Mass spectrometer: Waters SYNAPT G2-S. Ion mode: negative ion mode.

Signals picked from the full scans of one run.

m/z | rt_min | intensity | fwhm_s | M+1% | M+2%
233.013 | 1.87 | 1.1e5 | 5 | 8 | -
203.002 | 1.87 | 3.9e4 | 4 | - | -
303.072 | 1.87 | 2.3e4 | 5 | 14 | -
208.065 | 1.87 | 2.0e4 | 4 | - | -
305.034 | 1.87 | 1.3e4 | 5 | - | -
153.055 | 1.87 | 7.2e3 | 5 | - | -
262.987 | 1.87 | 6.2e3 | 5 | - | -
176.035 | 1.87 | 5.8e3 | 6 | - | -
261.008 | 1.88 | 1.2e6 | 5 | 7 | 3
246.992 | 1.88 | 7.3e5 | 5 | - | -
217.017 | 1.88 | 7.1e5 | 3 | - | -
167.035 | 1.88 | 9.6e4 | 4 | - | -
137.060 | 1.88 | 4.6e4 | 5 | 8 | -
152.011 | 1.88 | 2.2e4 | 7 | - | -
123.045 | 1.88 | 1.8e4 | 5 | - | -
245.013 | 1.88 | 1.2e4 | 5 | - | -
395.030 | 1.88 | 1.0e4 | 5 | 18 | -
266.068 | 1.88 | 7.5e3 | 5 | - | -
328.068 | 1.88 | 6.4e3 | 7 | - | -
238.969 | 1.88 | 6.3e3 | 3 | - | -
230.997 | 1.90 | 3.4e6 | 3 | 7 | 4
151.040 | 1.90 | 2.0e5 | 3 | 7 | -
160.040 | 1.90 | 4.5e4 | 4 | - | -
308.081 | 1.90 | 4.2e4 | 4 | - | -
204.030 | 1.90 | 3.4e4 | 4 | - | -
107.050 | 1.90 | 1.0e4 | 6 | 8 | -
447.025 | 1.90 | 1.0e4 | 3 | - | -
214.965 | 1.90 | 6.1e3 | 5 | - | -
204.981 | 1.92 | 8.1e5 | 4 | 5 | 3
125.024 | 1.92 | 6.5e4 | 4 | 6 | -
272.060 | 1.92 | 4.5e4 | 3 | - | -
409.082 | 1.92 | 2.8e4 | 4 | - | -
345.040 | 1.92 | 1.9e4 | 3 | - | -
276.055 | 1.92 | 7.1e3 | 3 | - | -
123.008 | 1.92 | 6.4e3 | 7 | - | -
270.007 | 1.92 | 6.1e3 | 5 | - | -
407.066 | 1.92 | 5.9e3 | 4 | 13 | -
258.992 | 1.93 | 1.1e5 | 4 | 9 | 3
216.981 | 1.93 | 4.3e4 | 4 | 7 | -
302.034 | 1.93 | 1.6e4 | 4 | 16 | -
179.034 | 1.93 | 1.4e4 | 4 | - | -
202.018 | 1.93 | 1.3e4 | 3 | - | -
152.035 | 1.93 | 1.1e4 | 6 | - | -
369.083 | 1.93 | 1.1e4 | 6 | - | -
274.039 | 1.93 | 9.6e3 | 4 | - | -
308.117 | 1.93 | 7.4e3 | 4 | - | -
275.023 | 1.93 | 6.6e3 | 4 | - | -
286.003 | 1.95 | 6.5e4 | 3 | 10 | 4
238.075 | 1.95 | 2.7e4 | 4 | - | -
315.072 | 1.95 | 2.7e4 | 4 | - | -
455.070 | 1.95 | 8.1e3 | 3 | - | -
188.986 | 1.97 | 3.2e6 | 4 | 6 | 3
109.029 | 1.97 | 3.8e5 | 4 | 5 | -
371.099 | 1.97 | 1.2e4 | 6 | - | -
329.031 | 1.99 | 3.5e4 | 3 | 11 | -
187.007 | 1.99 | 1.9e4 | 4 | - | -
181.050 | 1.99 | 1.3e4 | 5 | - | -
509.041 | 1.99 | 9.7e3 | 5 | 21 | -
228.034 | 1.99 | 9.6e3 | 3 | - | -
304.050 | 1.99 | 7.2e3 | 4 | - | -
218.997 | 1.99 | 6.5e3 | 4 | - | -
279.102 | 2.00 | 1.3e5 | 4 | - | -
144.045 | 2.00 | 4.2e4 | 4 | - | -
303.018 | 2.00 | 2.7e4 | 4 | - | -
414.141 | 2.00 | 2.0e4 | 5 | - | -
223.061 | 2.00 | 1.8e4 | 4 | - | -
188.035 | 2.00 | 1.1e4 | 4 | - | -
306.102 | 2.00 | 7.8e3 | 5 | - | -
227.997 | 2.02 | 1.8e4 | 4 | - | -
379.034 | 2.02 | 1.8e4 | 5 | - | -
299.077 | 2.02 | 1.3e4 | 4 | - | -
137.024 | 2.02 | 9.0e3 | 5 | - | -
230.013 | 2.02 | 8.0e3 | 4 | - | -
215.997 | 2.02 | 7.8e3 | 5 | - | -
355.067 | 2.02 | 6.6e3 | 11 | 18 | -
242.997 | 2.05 | 3.5e5 | 4 | 8 | -
204.981 | 2.05 | 1.6e5 | 5 | 6 | 3
261.007 | 2.05 | 1.3e5 | 5 | 8 | 4
163.040 | 2.05 | 9.5e4 | 4 | - | -
285.062 | 2.05 | 6.5e4 | 4 | 12 | -
278.107 | 2.05 | 2.1e4 | 5 | - | -
119.050 | 2.05 | 1.9e4 | 5 | - | -
621.111 | 2.05 | 1.5e4 | 5 | 28 | -
125.024 | 2.05 | 1.4e4 | 5 | - | -
172.991 | 2.07 | 1.3e6 | 3 | 5 | 3
247.028 | 2.07 | 1.1e5 | 5 | 8 | -
193.050 | 2.07 | 1.0e5 | 4 | 8 | -
212.002 | 2.07 | 1.2e4 | 5 | - | -
167.071 | 2.07 | 1.1e4 | 5 | - | -
350.128 | 2.07 | 7.4e3 | 6 | 17 | -
188.986 | 2.08 | 8.9e5 | 5 | - | -
273.008 | 2.08 | 4.3e5 | 4 | 9 | 3
336.073 | 2.08 | 1.9e5 | 4 | 13 | -
275.023 | 2.08 | 1.5e5 | 4 | 9 | 4
258.992 | 2.08 | 1.1e5 | 4 | 9 | 4
109.029 | 2.08 | 9.7e4 | 5 | - | -
179.034 | 2.08 | 2.6e4 | 5 | 9 | -
190.982 | 2.08 | 2.5e4 | 5 | - | -
175.024 | 2.08 | 2.0e4 | 5 | 6 | 15
293.016 | 2.08 | 1.6e4 | 5 | 12 | -
